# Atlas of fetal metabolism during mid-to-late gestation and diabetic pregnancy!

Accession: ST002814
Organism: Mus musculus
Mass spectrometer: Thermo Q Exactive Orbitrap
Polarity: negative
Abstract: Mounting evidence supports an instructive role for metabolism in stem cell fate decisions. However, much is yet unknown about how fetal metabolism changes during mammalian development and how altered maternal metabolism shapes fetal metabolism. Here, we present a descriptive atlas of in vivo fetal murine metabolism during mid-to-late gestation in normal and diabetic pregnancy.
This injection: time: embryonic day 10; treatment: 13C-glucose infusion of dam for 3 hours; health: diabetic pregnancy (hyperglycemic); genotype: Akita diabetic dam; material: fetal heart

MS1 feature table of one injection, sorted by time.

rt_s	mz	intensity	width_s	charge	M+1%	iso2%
954	612.7961	4.8e6	19	1	8	3
954	277.9247	2.4e6	23	1	4	-
954	824.7253	2.3e6	23	1	9	4
954	145.9825	2.2e6	29	-	-	-
954	546.8244	2.2e6	19	-	-	-
954	268.9244	2.1e6	23	-	-	-
954	484.8500	2.1e6	19	1	6	-
954	378.8859	1.9e6	23	-	-	-
954	96.9871	1.6e6	22	-	-	-
954	718.7607	1.3e6	26	1	11	-
954	246.9423	1.2e6	23	-	-	-
954	356.9040	1.0e6	23	-	-	-
954	314.8999	1.0e6	19	-	-	-
954	930.6894	9.7e5	29	1	10	-
954	579.8098	7.7e5	29	1	11	-
954	348.3874	6.9e5	19	2	67	-
954	343.8964	6.9e5	23	-	-	-
954	401.3696	6.5e5	19	-	-	-
954	293.9198	6.4e5	23	-	-	-
954	368.3834	6.1e5	19	2	61	-
954	147.9618	5.8e5	29	-	-	-
954	165.9725	5.6e5	26	1	21	-
954	295.4052	4.4e5	19	-	-	-
954	654.7874	4.1e5	29	-	-	-
954	453.8498	3.6e5	23	-	-	-
957	100.9844	4.9e7	36	1	1	1
957	144.9744	8.8e6	39	1	2	2
957	171.9596	6.1e6	29	1	2	-
957	237.9319	1.5e6	23	-	-	-
957	80.0105	1.1e6	36	-	-	-
957	100.0004	9.3e5	26	-	-	-
957	187.9546	8.5e5	29	1	17	-
957	253.9270	8.0e5	29	-	-	-
957	123.0024	7.5e5	16	-	-	-
957	189.0070	6.5e5	13	-	-	-
957	229.0234	5.3e5	19	-	-	-
957	122.9711	5.2e5	29	-	-	-
957	359.8916	4.6e5	23	-	-	-
957	652.7887	4.4e5	19	-	-	-
957	188.9102	4.1e5	29	-	-	-
957	183.9832	3.7e5	23	-	-	-
961	408.8549	1.2e6	16	-	-	-
961	122.9818	4.9e5	29	-	-	-
961	188.9676	4.2e5	26	-	-	-
961	100.9730	3.6e5	36	-	-	-
964	416.8418	5.2e6	17	1	6	7
964	456.8343	2.0e6	20	-	-	-
964	355.8728	1.6e6	16	1	12	-
964	522.8057	1.4e6	20	-	-	-
964	628.7701	1.1e6	16	-	-	-
964	375.8689	1.0e6	16	-	-	-
964	500.8241	7.2e5	20	-	-	-
964	562.7981	6.6e5	16	-	-	-
964	122.9519	4.9e5	20	-	-	-
964	840.6991	4.8e5	16	-	-	-
967	244.9057	1.4e7	27	1	3	7
967	310.8776	9.2e6	20	1	3	6
967	350.8700	5.7e6	20	1	4	6
967	288.8958	2.2e6	23	-	-	-
967	538.7797	6.7e5	17	-	-	-
967	394.8598	6.3e5	17	-	-	-
967	328.8879	5.7e5	20	-	-	-
967	363.8598	5.7e5	17	-	-	-
967	372.8779	4.7e5	20	-	-	-
967	293.8987	4.1e5	20	-	-	-
967	644.7442	4.0e5	17	-	-	-
970	204.9128	2.6e7	27	1	2	6
970	432.8155	2.2e6	20	1	7	11
970	366.8439	2.1e6	20	1	3	13
970	222.9234	9.9e5	27	-	-	-
970	187.9336	7.7e5	27	-	-	-
970	472.8080	6.8e5	23	-	-	-
970	178.9332	5.4e5	27	-	-	-
970	253.9060	3.8e5	23	-	-	-
970	516.7976	3.7e5	20	-	-	-
970	410.8339	3.7e5	20	-	-	-
974	138.9404	1.8e7	27	1	1	7
974	182.9307	9.6e6	27	1	2	7
974	260.8798	5.2e6	24	1	2	13
974	200.9413	3.6e6	27	1	3	8
974	326.8514	3.4e6	24	1	3	13
974	156.9511	2.8e6	27	-	-	-
974	304.8696	1.5e6	20	-	-	-
974	161.9566	4.4e5	27	-	-	-
974	388.8520	4.1e5	24	-	-	-
977	116.9585	1.9e7	27	1	1	7
977	220.8868	8.7e6	20	1	2	14
977	160.9485	6.4e6	31	1	2	6
977	72.9685	4.8e6	17	-	-	-
977	198.9047	2.7e6	24	1	2	14
977	154.9144	1.8e6	24	-	-	-
977	139.9745	1.3e6	27	-	-	-
977	342.8253	1.2e6	20	-	-	-
977	236.8609	1.1e6	17	-	-	-
977	95.9845	1.1e6	27	-	-	-
977	276.8536	1.0e6	17	-	-	-
977	448.7896	9.0e5	20	1	6	22
977	382.8179	8.2e5	20	-	-	-
977	320.8434	7.0e5	17	-	-	-
977	282.8876	5.6e5	24	-	-	-
977	216.9153	4.3e5	24	-	-	-
1005	160.9486	2.8e6	22	-	-	-
1005	94.9795	1.5e6	68	-	-	-
1045	188.9387	4.0e5	198	-	-	-
1052	94.9795	1.2e6	15	-	-	-
1052	94.9919	5.9e5	69	-	-	-
1139	94.9795	1.2e6	54	-	-	-
1185	94.9795	1.2e6	25	-	-	-
1214	100.9845	5.7e5	106	-	-	-
1263	94.9919	7.4e5	119	-	-	-
1281	250.9477	3.8e5	326	-	-	-
1281	172.9696	3.8e5	324	-	-	-
1343	90.9702	3.7e5	21	-	-	-
1357	156.9422	4.0e5	334	-	-	-
1365	100.9845	5.4e5	73	-	-	-
1368	283.2644	1.1e6	27	1	18	2
1371	311.1688	5.1e5	24	1	18	-
1371	325.1843	4.3e5	24	1	21	5
1378	172.9572	1.1e6	30	-	-	-
1402	94.9794	2.3e6	59	-	-	-
1470	101.0596	4.5e5	58	-	-	-
1514	101.0596	4.6e5	18	-	-	-
1578	101.0596	4.5e5	61	-	-	-
1593	101.0596	4.4e5	21	-	-	-
